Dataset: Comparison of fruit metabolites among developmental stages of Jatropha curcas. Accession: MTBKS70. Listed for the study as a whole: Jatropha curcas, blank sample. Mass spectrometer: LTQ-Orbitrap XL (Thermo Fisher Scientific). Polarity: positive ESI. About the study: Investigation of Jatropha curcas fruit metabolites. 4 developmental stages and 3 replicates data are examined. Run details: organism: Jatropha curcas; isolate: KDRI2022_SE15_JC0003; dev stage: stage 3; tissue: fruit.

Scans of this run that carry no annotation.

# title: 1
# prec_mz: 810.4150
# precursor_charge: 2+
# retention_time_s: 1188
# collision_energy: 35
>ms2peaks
- 666.0428 -- 24
- 679.8221 -- 50
- 680.4504 -- 37
- 722.6000 -- 22
- 736.3671 -- 100
- 736.9681 -- 66
- 787.8248 -- 15
- 788.4893 -- 12
- 801.9227 -- 60
- 1065.5126 -- 17
- 1164.4209 -- 34
- 1165.5027 -- 16
- 1221.4985 -- 14
- 1222.4475 -- 9

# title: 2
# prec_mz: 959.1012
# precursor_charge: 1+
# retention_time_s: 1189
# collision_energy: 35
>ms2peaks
- 275.1174 -- 15
- 303.0249 -- 25
- 338.9575 -- 31
- 429.0173 -- 10
- 431.0365 -- 17
- 449.0963 -- 17
- 459.0735 -- 52
- 476.9999 -- 100
- 478.0059 -- 15
- 584.9782 -- 12
- 602.9814 -- 32
- 621.0405 -- 15
- 922.9845 -- 12
- 940.9362 -- 32

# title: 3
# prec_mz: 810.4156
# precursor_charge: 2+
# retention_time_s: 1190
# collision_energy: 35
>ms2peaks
- 666.1160 -- 29
- 679.7724 -- 51
- 680.4781 -- 42
- 722.5702 -- 24
- 736.3587 -- 100
- 737.0192 -- 77
- 787.8106 -- 14
- 788.4896 -- 17
- 801.3964 -- 11
- 802.0527 -- 66
- 1065.4280 -- 15
- 1164.4318 -- 35
- 1165.4941 -- 19
- 1221.4835 -- 14

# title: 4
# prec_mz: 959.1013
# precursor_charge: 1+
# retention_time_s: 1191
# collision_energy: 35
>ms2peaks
- 275.0433 -- 18
- 302.9989 -- 27
- 338.9677 -- 26
- 431.0056 -- 16
- 449.0803 -- 18
- 459.0526 -- 54
- 477.0104 -- 100
- 478.0667 -- 14
- 494.9207 -- 15
- 585.0089 -- 17
- 602.9857 -- 27
- 621.1835 -- 13
- 922.9540 -- 12
- 940.8476 -- 36

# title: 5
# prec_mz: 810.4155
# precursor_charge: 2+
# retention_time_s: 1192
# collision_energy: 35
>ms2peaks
- 665.9993 -- 24
- 680.1269 -- 86
- 722.3625 -- 9
- 722.9794 -- 12
- 736.3483 -- 100
- 737.0073 -- 65
- 788.1593 -- 20
- 801.8286 -- 48
- 802.5620 -- 13
- 1065.4779 -- 13
- 1164.4182 -- 33
- 1165.4790 -- 15
- 1221.4752 -- 13
- 1222.5527 -- 7

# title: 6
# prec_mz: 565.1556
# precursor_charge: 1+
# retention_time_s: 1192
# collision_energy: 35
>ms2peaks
- 427.0707 -- 16
- 428.0921 -- 4
- 445.1166 -- 8
- 457.0138 -- 7
- 469.1044 -- 4
- 481.1271 -- 7
- 499.0678 -- 20
- 500.1415 -- 4
- 511.0644 -- 18
- 512.2039 -- 5
- 529.0118 -- 32
- 530.0993 -- 7
- 547.0505 -- 100
- 548.0773 -- 21

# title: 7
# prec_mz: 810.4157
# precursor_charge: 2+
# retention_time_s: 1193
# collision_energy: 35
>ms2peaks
- 665.7745 -- 11
- 666.4361 -- 12
- 680.0822 -- 86
- 722.5547 -- 17
- 736.2908 -- 86
- 737.0181 -- 100
- 787.8222 -- 14
- 788.5493 -- 13
- 793.6080 -- 15
- 801.9599 -- 25
- 1065.4211 -- 15
- 1164.4573 -- 28
- 1165.4684 -- 19
- 1221.4346 -- 16

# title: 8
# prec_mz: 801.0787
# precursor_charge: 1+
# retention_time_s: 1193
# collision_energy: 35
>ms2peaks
- 247.0355 -- 8
- 273.0756 -- 7
- 275.0366 -- 26
- 277.0273 -- 9
- 293.0133 -- 6
- 303.1465 -- 17
- 319.0066 -- 14
- 321.1386 -- 17
- 337.0052 -- 100
- 338.2029 -- 7
- 339.0383 -- 44
- 463.1177 -- 9
- 465.1544 -- 12
- 782.9600 -- 17

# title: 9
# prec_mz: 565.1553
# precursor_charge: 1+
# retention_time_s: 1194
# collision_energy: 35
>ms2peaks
- 409.0485 -- 4
- 427.0836 -- 19
- 428.1746 -- 4
- 445.0583 -- 8
- 457.1240 -- 5
- 469.1610 -- 5
- 481.1506 -- 7
- 499.0845 -- 19
- 511.1011 -- 18
- 512.1398 -- 5
- 529.0903 -- 35
- 530.1357 -- 9
- 547.0493 -- 100
- 548.0936 -- 20

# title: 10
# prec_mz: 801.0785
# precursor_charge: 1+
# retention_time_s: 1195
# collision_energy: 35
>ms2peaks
- 247.0403 -- 8
- 273.1272 -- 6
- 275.1288 -- 26
- 276.9735 -- 7
- 293.0078 -- 5
- 302.9694 -- 18
- 318.9885 -- 15
- 321.1204 -- 16
- 337.0370 -- 100
- 338.9447 -- 55
- 463.0955 -- 8
- 465.1702 -- 12
- 782.5379 -- 8
- 783.1730 -- 13

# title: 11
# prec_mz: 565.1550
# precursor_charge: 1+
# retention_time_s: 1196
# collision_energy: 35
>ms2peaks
- 427.1044 -- 22
- 428.1476 -- 4
- 445.1232 -- 8
- 457.1163 -- 5
- 469.1407 -- 4
- 481.0815 -- 7
- 499.0459 -- 19
- 500.0838 -- 4
- 511.1458 -- 22
- 512.1127 -- 5
- 529.0576 -- 38
- 530.1425 -- 9
- 547.0396 -- 100
- 548.0290 -- 19

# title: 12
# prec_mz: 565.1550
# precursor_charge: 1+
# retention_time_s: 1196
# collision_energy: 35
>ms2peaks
- 427.1139 -- 19
- 445.0776 -- 8
- 457.1215 -- 5
- 469.1088 -- 4
- 481.1387 -- 7
- 499.0951 -- 17
- 500.1218 -- 5
- 511.0909 -- 19
- 512.1340 -- 6
- 529.0930 -- 35
- 530.1085 -- 10
- 547.0431 -- 100
- 548.0762 -- 26
- 549.0328 -- 5

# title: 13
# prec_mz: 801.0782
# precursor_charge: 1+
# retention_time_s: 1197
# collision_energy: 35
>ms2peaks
- 247.0756 -- 7
- 273.0028 -- 6
- 275.0359 -- 26
- 277.1280 -- 8
- 293.1088 -- 5
- 303.1370 -- 16
- 319.0630 -- 13
- 320.9613 -- 16
- 337.0118 -- 100
- 339.0226 -- 44
- 445.0386 -- 7
- 463.0342 -- 6
- 465.2234 -- 13
- 782.9228 -- 20

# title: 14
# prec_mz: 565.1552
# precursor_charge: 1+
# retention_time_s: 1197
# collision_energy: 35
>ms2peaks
- 409.1400 -- 4
- 427.0937 -- 25
- 428.1420 -- 5
- 445.0511 -- 8
- 457.0235 -- 6
- 481.1047 -- 8
- 499.0434 -- 19
- 500.1353 -- 5
- 511.0902 -- 23
- 512.1115 -- 6
- 529.0419 -- 42
- 530.1465 -- 10
- 547.0516 -- 100
- 548.0601 -- 21

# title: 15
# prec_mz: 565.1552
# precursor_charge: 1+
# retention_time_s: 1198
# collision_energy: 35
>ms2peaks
- 409.1341 -- 3
- 427.0560 -- 18
- 428.1144 -- 5
- 445.0880 -- 6
- 457.0854 -- 4
- 481.1042 -- 6
- 499.0506 -- 17
- 500.1451 -- 4
- 511.1244 -- 18
- 512.1549 -- 6
- 529.0521 -- 34
- 530.0970 -- 9
- 547.0590 -- 100
- 548.0801 -- 20

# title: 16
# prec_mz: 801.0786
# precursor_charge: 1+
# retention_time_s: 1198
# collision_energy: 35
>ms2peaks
- 247.1702 -- 8
- 274.9608 -- 22
- 277.1730 -- 6
- 303.1559 -- 12
- 319.0378 -- 15
- 321.0345 -- 10
- 337.0265 -- 100
- 338.1650 -- 14
- 339.0650 -- 36
- 463.0529 -- 6
- 465.0919 -- 7
- 762.8350 -- 5
- 780.8675 -- 6
- 783.0850 -- 11

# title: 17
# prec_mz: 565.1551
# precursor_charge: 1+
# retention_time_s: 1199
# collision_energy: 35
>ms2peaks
- 427.0952 -- 28
- 428.1568 -- 7
- 445.0930 -- 9
- 457.0837 -- 4
- 469.1428 -- 4
- 481.1094 -- 8
- 499.1214 -- 18
- 500.1996 -- 5
- 511.0704 -- 26
- 512.1728 -- 7
- 529.0674 -- 45
- 530.0922 -- 11
- 547.0580 -- 100
- 548.0445 -- 21

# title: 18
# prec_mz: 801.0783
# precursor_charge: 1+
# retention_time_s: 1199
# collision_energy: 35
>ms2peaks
- 247.0688 -- 7
- 273.0963 -- 5
- 275.0698 -- 18
- 302.9906 -- 14
- 319.0434 -- 11
- 321.0084 -- 10
- 337.0545 -- 100
- 338.2631 -- 15
- 339.0640 -- 32
- 445.0565 -- 6
- 463.0194 -- 6
- 465.0168 -- 9
- 780.9261 -- 6
- 782.9946 -- 9

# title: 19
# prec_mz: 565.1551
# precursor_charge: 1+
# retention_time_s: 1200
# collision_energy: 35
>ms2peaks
- 410.1867 -- 5
- 427.0696 -- 6
- 428.0750 -- 26
- 446.1755 -- 7
- 458.1367 -- 4
- 470.1378 -- 4
- 476.1970 -- 3
- 482.1026 -- 10
- 500.1028 -- 19
- 512.0613 -- 31
- 530.0689 -- 48
- 548.0165 -- 100

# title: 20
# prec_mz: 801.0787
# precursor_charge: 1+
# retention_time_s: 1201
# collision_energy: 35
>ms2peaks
- 247.0528 -- 7
- 273.1042 -- 6
- 274.9921 -- 23
- 277.1691 -- 7
- 303.0182 -- 16
- 319.0970 -- 14
- 321.0060 -- 16
- 337.0406 -- 100
- 338.2257 -- 12
- 339.0293 -- 40
- 429.1382 -- 5
- 463.0997 -- 7
- 465.1142 -- 6
- 782.9874 -- 9

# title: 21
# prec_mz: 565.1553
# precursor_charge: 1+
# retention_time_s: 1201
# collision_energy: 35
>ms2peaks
- 409.1126 -- 5
- 427.1218 -- 28
- 428.1629 -- 6
- 445.1014 -- 9
- 457.1520 -- 6
- 481.1070 -- 9
- 499.1061 -- 18
- 500.2075 -- 5
- 511.0789 -- 27
- 512.0914 -- 7
- 529.0551 -- 44
- 530.0751 -- 11
- 547.0195 -- 100
- 548.0832 -- 21

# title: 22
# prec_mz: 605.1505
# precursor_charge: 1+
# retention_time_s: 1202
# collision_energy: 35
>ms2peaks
- 299.0347 -- 35
- 301.1931 -- 21
- 313.1277 -- 11
- 355.1310 -- 16
- 373.1170 -- 18
- 381.1290 -- 22
- 399.1763 -- 43
- 417.1340 -- 60
- 419.0856 -- 17
- 435.1223 -- 20
- 437.0880 -- 39
- 568.9140 -- 31
- 586.4013 -- 17
- 587.1002 -- 100

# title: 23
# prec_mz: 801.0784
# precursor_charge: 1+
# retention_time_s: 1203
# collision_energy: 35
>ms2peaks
- 247.0413 -- 8
- 258.9710 -- 6
- 273.0508 -- 6
- 275.0281 -- 22
- 277.1303 -- 6
- 303.0034 -- 14
- 319.0102 -- 13
- 320.9908 -- 17
- 337.0179 -- 100
- 338.0677 -- 12
- 339.0273 -- 43
- 463.0795 -- 6
- 465.1234 -- 7
- 782.8555 -- 14

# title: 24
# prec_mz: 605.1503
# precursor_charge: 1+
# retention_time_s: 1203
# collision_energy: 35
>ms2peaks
- 299.0389 -- 50
- 301.1716 -- 9
- 313.2025 -- 9
- 355.0858 -- 10
- 372.9785 -- 11
- 381.1966 -- 14
- 399.0484 -- 38
- 417.0498 -- 76
- 419.0544 -- 12
- 434.8556 -- 40
- 436.9696 -- 64
- 569.0188 -- 21
- 586.4155 -- 12
- 587.0214 -- 100

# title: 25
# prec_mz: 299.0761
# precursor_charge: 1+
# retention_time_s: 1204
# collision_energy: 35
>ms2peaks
- 153.0320 -- 100

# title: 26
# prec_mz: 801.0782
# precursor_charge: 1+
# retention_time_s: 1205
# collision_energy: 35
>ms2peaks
- 247.1005 -- 8
- 275.0378 -- 22
- 277.1520 -- 8
- 303.0362 -- 18
- 319.0423 -- 15
- 321.0518 -- 16
- 337.0375 -- 100
- 338.1451 -- 13
- 339.0144 -- 48
- 444.9690 -- 6
- 446.9423 -- 6
- 462.9757 -- 9
- 465.0781 -- 13
- 783.0175 -- 11

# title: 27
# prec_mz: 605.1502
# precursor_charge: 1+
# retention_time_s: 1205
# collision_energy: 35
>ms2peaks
- 299.0218 -- 44
- 301.1704 -- 9
- 313.0984 -- 9
- 331.1581 -- 4
- 355.1458 -- 9
- 373.0272 -- 11
- 381.1542 -- 12
- 399.0565 -- 33
- 417.0695 -- 65
- 418.9941 -- 10
- 434.9073 -- 34
- 436.9525 -- 61
- 569.1232 -- 18
- 586.8812 -- 100

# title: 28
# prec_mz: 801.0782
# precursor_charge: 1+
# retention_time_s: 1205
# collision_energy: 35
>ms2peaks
- 247.1153 -- 10
- 274.9992 -- 25
- 277.0782 -- 9
- 303.0169 -- 16
- 318.9772 -- 13
- 321.0591 -- 16
- 336.9848 -- 100
- 338.0688 -- 19
- 339.0634 -- 55
- 340.0131 -- 7
- 429.0688 -- 6
- 463.0648 -- 6
- 465.0165 -- 12
- 782.8892 -- 14

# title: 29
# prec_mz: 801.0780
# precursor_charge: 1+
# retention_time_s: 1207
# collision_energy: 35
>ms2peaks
- 246.9845 -- 8
- 273.0971 -- 7
- 275.0707 -- 22
- 277.0630 -- 10
- 302.9982 -- 17
- 319.0100 -- 13
- 321.0536 -- 17
- 337.0407 -- 100
- 338.1573 -- 17
- 339.0675 -- 54
- 340.0299 -- 8
- 463.0480 -- 9
- 465.1497 -- 9
- 782.9626 -- 12

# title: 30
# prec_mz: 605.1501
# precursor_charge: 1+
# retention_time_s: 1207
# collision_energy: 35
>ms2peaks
- 299.0851 -- 49
- 301.1702 -- 12
- 313.1624 -- 10
- 355.0673 -- 8
- 372.9861 -- 14
- 381.1589 -- 16
- 398.9977 -- 34
- 416.9973 -- 77
- 419.1093 -- 12
- 434.8426 -- 35
- 436.9922 -- 60
- 569.0469 -- 23
- 583.1426 -- 8
- 586.8978 -- 100

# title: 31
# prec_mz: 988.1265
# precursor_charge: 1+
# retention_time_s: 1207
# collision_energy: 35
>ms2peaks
- 800.9438 -- 100

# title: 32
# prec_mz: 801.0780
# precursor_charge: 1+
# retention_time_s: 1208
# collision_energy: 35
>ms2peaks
- 246.8984 -- 7
- 259.1351 -- 6
- 275.0311 -- 23
- 277.1495 -- 10
- 303.0178 -- 19
- 318.9529 -- 14
- 321.0417 -- 16
- 337.0273 -- 100
- 338.1910 -- 16
- 339.0563 -- 53
- 445.0203 -- 6
- 446.9793 -- 7
- 465.1293 -- 13
- 782.9426 -- 15

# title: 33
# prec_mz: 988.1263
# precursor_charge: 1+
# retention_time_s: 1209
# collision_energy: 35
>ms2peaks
- 798.9855 -- 2
- 800.9744 -- 100
- 801.9696 -- 6

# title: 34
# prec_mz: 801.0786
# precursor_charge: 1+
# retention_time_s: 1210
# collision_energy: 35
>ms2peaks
- 235.0463 -- 6
- 247.0632 -- 6
- 275.0458 -- 25
- 277.1453 -- 8
- 303.0717 -- 15
- 319.0221 -- 10
- 321.0313 -- 18
- 337.0319 -- 100
- 338.0650 -- 15
- 338.9901 -- 43
- 444.9931 -- 5
- 462.9987 -- 6
- 465.0438 -- 10
- 783.0179 -- 14

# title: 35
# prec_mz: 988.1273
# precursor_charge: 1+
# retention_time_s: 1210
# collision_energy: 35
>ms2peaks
- 800.9148 -- 100
- 802.0483 -- 7

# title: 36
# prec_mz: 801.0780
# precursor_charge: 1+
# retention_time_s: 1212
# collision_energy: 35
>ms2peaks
- 247.1131 -- 6
- 273.1105 -- 5
- 274.9741 -- 19
- 277.1813 -- 7
- 292.9893 -- 6
- 303.0638 -- 17
- 319.0328 -- 10
- 321.0044 -- 17
- 337.0688 -- 100
- 338.0770 -- 11
- 339.0212 -- 38
- 463.0496 -- 7
- 465.1183 -- 7
- 782.9733 -- 10

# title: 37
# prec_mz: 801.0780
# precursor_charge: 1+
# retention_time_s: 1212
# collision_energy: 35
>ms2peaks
- 247.0606 -- 7
- 273.0731 -- 7
- 275.0612 -- 25
- 277.0448 -- 7
- 303.0448 -- 17
- 319.0474 -- 11
- 320.9297 -- 17
- 337.0408 -- 100
- 338.1622 -- 19
- 339.0085 -- 44
- 444.9716 -- 7
- 463.0788 -- 7
- 465.0961 -- 9
- 782.9432 -- 13

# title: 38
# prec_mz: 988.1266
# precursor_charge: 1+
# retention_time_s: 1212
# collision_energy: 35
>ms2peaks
- 800.9823 -- 100
- 802.0195 -- 8

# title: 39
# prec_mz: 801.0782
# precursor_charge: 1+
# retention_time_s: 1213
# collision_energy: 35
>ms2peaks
- 247.1407 -- 7
- 273.1344 -- 6
- 274.9929 -- 23
- 277.0475 -- 9
- 303.0796 -- 15
- 319.0961 -- 15
- 321.0721 -- 14
- 337.0089 -- 100
- 338.1360 -- 11
- 339.0889 -- 41
- 447.0175 -- 5
- 463.0619 -- 6
- 465.0176 -- 8
- 783.0712 -- 13

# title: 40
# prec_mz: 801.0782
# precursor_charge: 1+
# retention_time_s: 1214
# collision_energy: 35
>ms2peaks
- 247.0797 -- 6
- 259.1041 -- 7
- 274.9991 -- 25
- 277.1093 -- 6
- 303.0868 -- 15
- 319.0610 -- 10
- 321.0448 -- 17
- 337.0109 -- 100
- 338.1168 -- 17
- 339.0853 -- 45
- 340.0150 -- 6
- 462.9594 -- 7
- 465.1305 -- 11
- 782.9564 -- 15

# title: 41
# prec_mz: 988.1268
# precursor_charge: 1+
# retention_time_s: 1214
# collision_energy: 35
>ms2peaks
- 800.9136 -- 100
- 802.0304 -- 6

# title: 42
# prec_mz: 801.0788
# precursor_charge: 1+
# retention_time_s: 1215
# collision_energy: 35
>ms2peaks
- 247.0037 -- 8
- 259.0673 -- 5
- 273.1013 -- 6
- 275.0493 -- 23
- 277.0609 -- 7
- 303.0413 -- 17
- 319.0143 -- 14
- 320.9353 -- 19
- 337.0125 -- 100
- 338.1468 -- 13
- 339.0795 -- 38
- 463.0536 -- 7
- 465.0475 -- 9
- 783.0272 -- 11

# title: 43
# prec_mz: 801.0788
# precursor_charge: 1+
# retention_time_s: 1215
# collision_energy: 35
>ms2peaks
- 247.0495 -- 6
- 273.0833 -- 6
- 275.0820 -- 21
- 277.1726 -- 8
- 303.1566 -- 14
- 319.0319 -- 13
- 321.0564 -- 15
- 337.0313 -- 100
- 338.1390 -- 15
- 339.0444 -- 40
- 445.0569 -- 6
- 463.0238 -- 7
- 465.0758 -- 10
- 783.0166 -- 11

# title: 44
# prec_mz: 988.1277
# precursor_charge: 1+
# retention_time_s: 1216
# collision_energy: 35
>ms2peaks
- 800.9375 -- 100
- 802.0444 -- 9

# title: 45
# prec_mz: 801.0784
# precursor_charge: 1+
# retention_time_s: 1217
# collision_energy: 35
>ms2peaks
- 247.0605 -- 7
- 273.0970 -- 6
- 275.0358 -- 26
- 277.0877 -- 8
- 303.0278 -- 16
- 319.0389 -- 11
- 320.9933 -- 13
- 337.0475 -- 100
- 338.1021 -- 13
- 339.0160 -- 35
- 444.9610 -- 5
- 463.0395 -- 7
- 465.1290 -- 8
- 782.9312 -- 12

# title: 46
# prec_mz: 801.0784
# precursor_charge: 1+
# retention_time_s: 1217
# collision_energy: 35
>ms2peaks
- 247.1431 -- 7
- 259.1153 -- 7
- 275.1443 -- 21
- 277.1261 -- 7
- 303.0703 -- 13
- 318.9705 -- 13
- 321.0422 -- 14
- 337.0417 -- 100
- 338.1403 -- 16
- 339.0589 -- 41
- 463.0612 -- 6
- 465.0978 -- 9
- 783.0835 -- 10
- 784.0446 -- 6

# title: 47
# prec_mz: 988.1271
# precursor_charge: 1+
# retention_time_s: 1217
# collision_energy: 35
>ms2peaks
- 800.9187 -- 100
- 802.0089 -- 3

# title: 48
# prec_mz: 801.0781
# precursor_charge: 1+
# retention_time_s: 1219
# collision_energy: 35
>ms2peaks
- 247.0649 -- 6
- 273.0411 -- 6
- 275.0410 -- 21
- 277.0609 -- 5
- 303.1104 -- 12
- 319.0783 -- 10
- 321.0479 -- 16
- 337.0423 -- 100
- 337.9882 -- 14
- 339.0238 -- 36
- 445.0866 -- 5
- 463.1312 -- 8
- 465.1406 -- 7
- 782.9133 -- 12

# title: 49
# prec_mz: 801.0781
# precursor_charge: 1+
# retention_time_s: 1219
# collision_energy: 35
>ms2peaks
- 247.0307 -- 6
- 273.0406 -- 7
- 275.0107 -- 23
- 277.0662 -- 8
- 303.0368 -- 14
- 319.0446 -- 11
- 321.0252 -- 17
- 337.0453 -- 100
- 338.1918 -- 17
- 339.0215 -- 35
- 340.0524 -- 5
- 463.1183 -- 8
- 464.8970 -- 9
- 782.9606 -- 15

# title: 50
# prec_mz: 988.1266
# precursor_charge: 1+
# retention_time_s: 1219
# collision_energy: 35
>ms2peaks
- 798.9481 -- 2
- 800.9735 -- 100
- 801.9485 -- 5

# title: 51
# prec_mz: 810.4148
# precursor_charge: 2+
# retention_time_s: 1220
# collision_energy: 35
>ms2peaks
- 666.0498 -- 16
- 679.7720 -- 34
- 680.4631 -- 31
- 722.5905 -- 13
- 736.5683 -- 100
- 737.4756 -- 8
- 787.8242 -- 9
- 788.5044 -- 11
- 801.7510 -- 36
- 802.4903 -- 11
- 1065.4076 -- 9
- 1164.4348 -- 21
- 1165.3984 -- 12
- 1221.5396 -- 9

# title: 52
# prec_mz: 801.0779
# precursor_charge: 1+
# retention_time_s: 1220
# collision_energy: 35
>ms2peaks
- 247.0109 -- 7
- 273.0921 -- 6
- 274.9897 -- 23
- 277.1158 -- 7
- 300.9849 -- 5
- 303.0811 -- 13
- 318.9905 -- 10
- 320.8768 -- 17
- 337.0075 -- 100
- 338.0588 -- 14
- 339.0345 -- 28
- 463.0160 -- 8
- 465.0859 -- 7
- 783.0021 -- 11

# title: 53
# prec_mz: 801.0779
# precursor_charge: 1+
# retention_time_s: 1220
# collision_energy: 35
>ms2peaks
- 247.0240 -- 7
- 273.0528 -- 6
- 275.0761 -- 23
- 277.0463 -- 8
- 302.9582 -- 17
- 319.0414 -- 12
- 321.0480 -- 15
- 337.0557 -- 100
- 338.0149 -- 13
- 339.0070 -- 38
- 445.0679 -- 5
- 463.1038 -- 6
- 465.0709 -- 6
- 782.8679 -- 12

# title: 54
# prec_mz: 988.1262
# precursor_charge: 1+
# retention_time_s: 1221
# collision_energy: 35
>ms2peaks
- 799.0045 -- 2
- 800.9233 -- 100
- 801.9600 -- 7

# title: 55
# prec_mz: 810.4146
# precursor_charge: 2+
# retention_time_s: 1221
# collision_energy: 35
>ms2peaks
- 665.8535 -- 16
- 666.6236 -- 12
- 680.0498 -- 99
- 722.3707 -- 15
- 723.0388 -- 13
- 736.3177 -- 100
- 736.9780 -- 99
- 787.9665 -- 26
- 801.3391 -- 10
- 802.0258 -- 65
- 1065.3851 -- 14
- 1164.3757 -- 38
- 1165.4373 -- 23
- 1221.4587 -- 16

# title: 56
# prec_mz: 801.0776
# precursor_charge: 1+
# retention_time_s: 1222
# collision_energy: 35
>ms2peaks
- 246.9402 -- 6
- 273.0540 -- 7
- 275.0532 -- 21
- 277.1372 -- 6
- 293.1024 -- 5
- 303.0414 -- 12
- 319.0724 -- 11
- 321.1672 -- 10
- 337.0450 -- 100
- 338.1011 -- 12
- 339.0560 -- 29
- 463.0414 -- 6
- 465.0966 -- 8
- 782.9521 -- 11

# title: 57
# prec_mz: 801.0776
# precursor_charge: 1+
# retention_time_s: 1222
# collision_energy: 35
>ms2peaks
- 246.9974 -- 5
- 273.0438 -- 6
- 275.0307 -- 20
- 276.9906 -- 6
- 303.0074 -- 10
- 318.9989 -- 10
- 320.8910 -- 14
- 337.0176 -- 100
- 338.1506 -- 17
- 339.0509 -- 35
- 340.0988 -- 4
- 462.9999 -- 7
- 465.0374 -- 7
- 783.0141 -- 14

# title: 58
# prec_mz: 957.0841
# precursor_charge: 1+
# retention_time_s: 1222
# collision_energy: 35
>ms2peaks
- 275.0507 -- 10
- 302.9827 -- 16
- 318.9736 -- 11
- 337.0153 -- 51
- 431.0242 -- 16
- 449.0519 -- 30
- 458.9766 -- 48
- 460.0881 -- 11
- 476.9672 -- 100
- 478.1035 -- 14
- 494.9993 -- 17
- 602.9306 -- 26
- 920.8119 -- 11
- 938.8760 -- 44

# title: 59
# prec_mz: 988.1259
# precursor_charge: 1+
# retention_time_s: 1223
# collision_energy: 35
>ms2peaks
- 800.9292 -- 100

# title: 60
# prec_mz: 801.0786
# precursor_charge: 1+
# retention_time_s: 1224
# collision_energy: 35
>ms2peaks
- 247.1586 -- 6
- 273.0916 -- 7
- 274.9846 -- 20
- 301.0430 -- 5
- 303.0428 -- 11
- 319.1557 -- 13
- 321.1052 -- 11
- 337.0117 -- 100
- 338.0717 -- 13
- 339.0165 -- 27
- 445.0015 -- 5
- 463.0219 -- 8
- 465.1091 -- 7
- 783.1132 -- 9

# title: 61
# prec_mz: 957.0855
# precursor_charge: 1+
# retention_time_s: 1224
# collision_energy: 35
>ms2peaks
- 275.0591 -- 11
- 303.0910 -- 11
- 337.0048 -- 40
- 431.0974 -- 12
- 449.0720 -- 26
- 458.9864 -- 41
- 460.0959 -- 8
- 476.9667 -- 100
- 477.9468 -- 14
- 494.9324 -- 14
- 602.9680 -- 19
- 620.9976 -- 10
- 938.8304 -- 33
- 939.9423 -- 7

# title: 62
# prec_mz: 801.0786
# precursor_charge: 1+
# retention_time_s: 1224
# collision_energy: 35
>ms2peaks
- 247.0019 -- 7
- 273.0625 -- 5
- 274.9545 -- 24
- 277.1693 -- 7
- 303.1500 -- 10
- 319.0980 -- 12
- 321.0272 -- 11
- 337.0125 -- 100
- 338.2223 -- 19
- 339.0822 -- 27
- 445.0082 -- 4
- 463.0036 -- 7
- 465.0677 -- 6
- 782.8803 -- 10

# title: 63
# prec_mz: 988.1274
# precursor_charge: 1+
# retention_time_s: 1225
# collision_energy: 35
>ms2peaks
- 800.9857 -- 100

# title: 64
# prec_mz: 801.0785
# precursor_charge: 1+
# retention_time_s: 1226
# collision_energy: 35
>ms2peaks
- 247.1065 -- 7
- 272.9814 -- 7
- 275.0395 -- 19
- 277.0354 -- 6
- 303.1185 -- 12
- 319.0194 -- 12
- 321.0083 -- 12
- 337.0332 -- 100
- 338.0254 -- 13
- 339.0457 -- 29
- 444.9415 -- 5
- 462.9669 -- 6
- 465.0189 -- 8
- 783.0034 -- 12

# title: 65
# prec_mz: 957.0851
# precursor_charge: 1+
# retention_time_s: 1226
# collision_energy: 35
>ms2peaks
- 275.0291 -- 11
- 303.0173 -- 11
- 337.0280 -- 43
- 431.0748 -- 13
- 449.0127 -- 31
- 458.9940 -- 42
- 460.1391 -- 7
- 476.9444 -- 100
- 478.0533 -- 14
- 494.9484 -- 16
- 602.9977 -- 17
- 621.0350 -- 7
- 938.8544 -- 39
- 940.0164 -- 6

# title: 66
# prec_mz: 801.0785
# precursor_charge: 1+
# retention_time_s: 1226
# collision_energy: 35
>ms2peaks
- 247.0867 -- 5
- 273.0616 -- 6
- 275.0093 -- 19
- 277.1375 -- 6
- 303.0694 -- 10
- 319.0197 -- 10
- 321.0280 -- 11
- 337.0089 -- 100
- 338.1375 -- 18
- 339.0468 -- 28
- 444.9787 -- 5
- 463.0135 -- 5
- 465.0225 -- 7
- 782.9686 -- 9

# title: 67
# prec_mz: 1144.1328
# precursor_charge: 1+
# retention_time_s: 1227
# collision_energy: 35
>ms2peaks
- 476.9161 -- 2
- 938.8467 -- 3
- 956.2671 -- 7
- 956.9077 -- 100
- 1090.8148 -- 2
- 1108.9489 -- 2

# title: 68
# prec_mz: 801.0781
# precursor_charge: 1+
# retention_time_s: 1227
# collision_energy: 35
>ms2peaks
- 247.1047 -- 7
- 275.0481 -- 20
- 277.1603 -- 6
- 301.0805 -- 5
- 303.0704 -- 12
- 318.9960 -- 12
- 320.8790 -- 14
- 336.9951 -- 100
- 338.1297 -- 13
- 339.0444 -- 24
- 444.9328 -- 7
- 462.9667 -- 7
- 465.0821 -- 6
- 783.0323 -- 7

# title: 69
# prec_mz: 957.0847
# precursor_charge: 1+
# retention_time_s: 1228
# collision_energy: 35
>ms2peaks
- 275.0264 -- 12
- 303.0628 -- 11
- 337.0268 -- 38
- 431.0526 -- 10
- 449.0926 -- 35
- 450.1225 -- 6
- 459.0481 -- 30
- 476.9459 -- 100
- 478.0928 -- 15
- 494.9138 -- 20
- 603.0051 -- 15
- 620.9435 -- 7
- 938.9791 -- 29
- 939.9629 -- 6

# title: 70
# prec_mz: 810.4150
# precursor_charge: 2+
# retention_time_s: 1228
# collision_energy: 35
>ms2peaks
- 666.0164 -- 22
- 680.0084 -- 77
- 680.9388 -- 10
- 722.5734 -- 23
- 736.3689 -- 100
- 737.0386 -- 67
- 788.0963 -- 24
- 801.7680 -- 53
- 802.5403 -- 12
- 1065.4019 -- 14
- 1066.4680 -- 9
- 1164.4674 -- 30
- 1165.4933 -- 17
- 1221.4832 -- 13

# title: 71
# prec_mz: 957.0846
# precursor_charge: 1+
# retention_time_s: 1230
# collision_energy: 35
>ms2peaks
- 275.0688 -- 10
- 303.1793 -- 5
- 336.9889 -- 31
- 431.0964 -- 5
- 449.0054 -- 32
- 450.0532 -- 6
- 459.0039 -- 21
- 476.9590 -- 100
- 478.0399 -- 19
- 494.8830 -- 21
- 602.9951 -- 12
- 620.9778 -- 8
- 920.8450 -- 4
- 938.8537 -- 24

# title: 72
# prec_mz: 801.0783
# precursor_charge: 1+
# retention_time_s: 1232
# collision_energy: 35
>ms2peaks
- 247.1419 -- 6
- 273.1238 -- 7
- 275.1013 -- 25
- 277.1128 -- 6
- 303.0339 -- 16
- 318.9867 -- 13
- 321.1041 -- 14
- 337.0646 -- 100
- 338.1329 -- 5
- 339.0103 -- 31
- 445.0549 -- 6
- 463.0626 -- 8
- 465.0417 -- 8
- 783.0525 -- 13

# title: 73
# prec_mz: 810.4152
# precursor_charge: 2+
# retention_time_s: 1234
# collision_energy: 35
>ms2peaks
- 666.0822 -- 14
- 679.7870 -- 27
- 680.5557 -- 28
- 722.8199 -- 13
- 736.5457 -- 100
- 737.4017 -- 14
- 787.9632 -- 16
- 801.7734 -- 32
- 802.4307 -- 10
- 1065.4177 -- 9
- 1164.4500 -- 20
- 1165.4540 -- 12
- 1221.5042 -- 11
- 1222.5674 -- 6

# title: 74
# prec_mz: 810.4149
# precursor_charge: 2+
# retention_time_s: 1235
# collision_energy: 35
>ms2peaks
- 665.8464 -- 16
- 666.5034 -- 12
- 680.0413 -- 100
- 722.5835 -- 28
- 736.2928 -- 99
- 736.9857 -- 97
- 788.1204 -- 28
- 802.0325 -- 71
- 1065.4869 -- 15
- 1066.4160 -- 8
- 1164.5116 -- 35
- 1165.4277 -- 18
- 1221.5359 -- 16
- 1222.5436 -- 12

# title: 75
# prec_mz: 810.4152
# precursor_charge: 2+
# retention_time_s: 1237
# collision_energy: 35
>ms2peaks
- 666.1226 -- 22
- 679.8076 -- 53
- 680.4564 -- 44
- 722.3484 -- 14
- 736.3192 -- 100
- 736.9631 -- 94
- 787.8388 -- 17
- 788.5513 -- 19
- 801.8140 -- 60
- 802.5425 -- 17
- 1065.3364 -- 16
- 1164.4243 -- 35
- 1165.4883 -- 18
- 1221.4404 -- 16

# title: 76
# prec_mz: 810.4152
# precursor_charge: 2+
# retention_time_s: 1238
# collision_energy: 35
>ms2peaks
- 666.0428 -- 27
- 679.8052 -- 57
- 680.4232 -- 49
- 722.3469 -- 15
- 723.1400 -- 14
- 736.3710 -- 100
- 736.9980 -- 80
- 787.8548 -- 16
- 788.4615 -- 19
- 801.9164 -- 78
- 1065.3987 -- 17
- 1164.4561 -- 38
- 1165.4286 -- 20
- 1221.4792 -- 15

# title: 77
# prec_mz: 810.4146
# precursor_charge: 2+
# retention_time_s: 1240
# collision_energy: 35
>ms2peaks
- 666.2976 -- 25
- 680.0568 -- 93
- 681.1066 -- 15
- 722.6382 -- 22
- 736.3937 -- 100
- 737.1341 -- 99
- 788.1046 -- 23
- 793.2242 -- 12
- 801.9088 -- 27
- 1065.3883 -- 14
- 1164.4595 -- 33
- 1165.5686 -- 23
- 1221.5034 -- 13
- 1222.5261 -- 10

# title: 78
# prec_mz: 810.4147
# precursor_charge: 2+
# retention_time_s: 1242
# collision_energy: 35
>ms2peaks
- 666.1387 -- 15
- 680.0712 -- 49
- 681.0708 -- 11
- 722.6022 -- 13
- 736.5613 -- 100
- 737.5112 -- 22
- 787.8289 -- 9
- 788.6818 -- 9
- 793.1248 -- 6
- 801.7374 -- 14
- 1065.3806 -- 9
- 1164.4474 -- 19
- 1165.5302 -- 13
- 1221.5283 -- 8

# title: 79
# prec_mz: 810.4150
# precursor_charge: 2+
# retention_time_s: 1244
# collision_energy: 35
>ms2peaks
- 666.0703 -- 13
- 680.0815 -- 57
- 681.1307 -- 10
- 722.3644 -- 8
- 723.0673 -- 9
- 736.6194 -- 100
- 737.5791 -- 16
- 788.0574 -- 16
- 793.1420 -- 6
- 802.0156 -- 11
- 1065.4542 -- 7
- 1164.4797 -- 19
- 1165.4528 -- 12
- 1221.5035 -- 10

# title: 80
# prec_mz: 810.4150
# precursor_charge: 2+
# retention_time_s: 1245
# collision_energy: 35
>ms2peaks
- 666.0853 -- 13
- 680.0334 -- 52
- 681.0137 -- 10
- 722.6237 -- 14
- 736.5914 -- 100
- 737.5853 -- 17
- 787.7540 -- 8
- 788.6390 -- 10
- 801.7323 -- 13
- 1065.3929 -- 7
- 1164.4761 -- 19
- 1165.4850 -- 12
- 1221.4854 -- 8
- 1222.5840 -- 7

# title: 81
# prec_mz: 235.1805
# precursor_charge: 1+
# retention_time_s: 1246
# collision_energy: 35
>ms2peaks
- 86.0523 -- 100
- 87.0676 -- 55
- 166.0355 -- 15

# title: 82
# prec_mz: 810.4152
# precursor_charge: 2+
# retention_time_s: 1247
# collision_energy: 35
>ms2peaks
- 665.9286 -- 22
- 679.8069 -- 45
- 680.4942 -- 49
- 722.6236 -- 22
- 736.3261 -- 94
- 737.0615 -- 100
- 788.0944 -- 26
- 793.1191 -- 9
- 801.8385 -- 23
- 1065.4595 -- 14
- 1164.4131 -- 33
- 1165.4305 -- 20
- 1221.5000 -- 10
- 1222.5334 -- 9

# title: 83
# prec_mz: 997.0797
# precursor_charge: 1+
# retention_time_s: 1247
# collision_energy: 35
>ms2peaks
- 303.1809 -- 22
- 337.0572 -- 46
- 339.1014 -- 30
- 383.0561 -- 73
- 410.9567 -- 26
- 438.9251 -- 100
- 452.9042 -- 24
- 463.0518 -- 37
- 466.9645 -- 38
- 484.9536 -- 40
- 491.0705 -- 80
- 498.8967 -- 26
- 517.0045 -- 17
- 978.8259 -- 18

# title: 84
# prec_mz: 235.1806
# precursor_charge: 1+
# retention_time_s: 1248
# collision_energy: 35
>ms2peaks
- 86.0425 -- 100
- 87.0206 -- 55
- 151.0636 -- 2
- 166.0326 -- 14

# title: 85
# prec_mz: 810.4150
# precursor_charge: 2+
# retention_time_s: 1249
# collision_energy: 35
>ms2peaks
- 666.0084 -- 13
- 680.0115 -- 47
- 681.0213 -- 10
- 722.5833 -- 12
- 736.5552 -- 100
- 737.5534 -- 21
- 787.7607 -- 8
- 788.5981 -- 10
- 793.7453 -- 5
- 801.8250 -- 13
- 1065.3805 -- 7
- 1164.4847 -- 21
- 1165.4840 -- 12
- 1221.4548 -- 7

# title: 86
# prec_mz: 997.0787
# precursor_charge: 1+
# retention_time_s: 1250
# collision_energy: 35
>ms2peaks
- 303.0234 -- 25
- 337.0203 -- 53
- 339.0794 -- 39
- 383.0320 -- 72
- 410.9362 -- 28
- 438.9293 -- 100
- 463.0386 -- 47
- 466.8989 -- 41
- 480.9640 -- 17
- 484.8890 -- 42
- 490.9908 -- 90
- 498.8820 -- 34
- 516.9275 -- 20
- 978.7926 -- 19

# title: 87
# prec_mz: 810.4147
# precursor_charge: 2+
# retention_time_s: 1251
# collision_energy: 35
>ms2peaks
- 666.0440 -- 24
- 680.0723 -- 76
- 681.0052 -- 18
- 722.6415 -- 17
- 736.3318 -- 93
- 737.0200 -- 100
- 788.0677 -- 29
- 793.5230 -- 12
- 801.7657 -- 20
- 1065.4683 -- 12
- 1164.4324 -- 32
- 1165.4934 -- 19
- 1221.5126 -- 11
- 1222.5034 -- 10

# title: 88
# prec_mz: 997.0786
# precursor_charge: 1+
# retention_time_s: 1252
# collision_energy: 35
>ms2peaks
- 303.0818 -- 22
- 337.0375 -- 42
- 339.0478 -- 32
- 383.0711 -- 71
- 410.9606 -- 26
- 438.9540 -- 100
- 452.9722 -- 18
- 463.0376 -- 39
- 466.9649 -- 35
- 484.9301 -- 42
- 491.0219 -- 98
- 492.0958 -- 17
- 498.9367 -- 26
- 978.8013 -- 21

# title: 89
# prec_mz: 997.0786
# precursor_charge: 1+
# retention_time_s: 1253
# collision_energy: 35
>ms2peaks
- 303.0544 -- 25
- 337.1106 -- 47
- 339.1022 -- 30
- 383.0693 -- 79
- 410.9662 -- 26
- 438.9537 -- 99
- 453.0212 -- 21
- 462.9849 -- 52
- 466.9566 -- 39
- 484.9594 -- 45
- 491.0181 -- 100
- 492.0907 -- 23
- 498.9593 -- 29
- 978.8196 -- 25

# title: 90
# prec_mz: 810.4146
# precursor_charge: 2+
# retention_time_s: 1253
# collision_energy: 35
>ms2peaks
- 665.8412 -- 14
- 666.5010 -- 11
- 679.8646 -- 50
- 680.4949 -- 35
- 722.9767 -- 12
- 736.3675 -- 100
- 737.0035 -- 63
- 787.8638 -- 14
- 788.5443 -- 13
- 802.0415 -- 50
- 1065.4727 -- 13
- 1164.4358 -- 34
- 1165.5035 -- 20
- 1221.5027 -- 13

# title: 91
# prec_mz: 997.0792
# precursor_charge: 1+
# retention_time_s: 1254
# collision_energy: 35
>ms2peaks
- 303.1028 -- 22
- 337.0356 -- 38
- 339.0719 -- 32
- 383.0789 -- 65
- 411.0129 -- 24
- 438.9180 -- 84
- 439.9391 -- 19
- 463.0526 -- 36
- 466.9676 -- 34
- 484.9613 -- 43
- 491.0896 -- 100
- 498.9431 -- 26
- 517.0461 -- 20
- 978.8335 -- 30
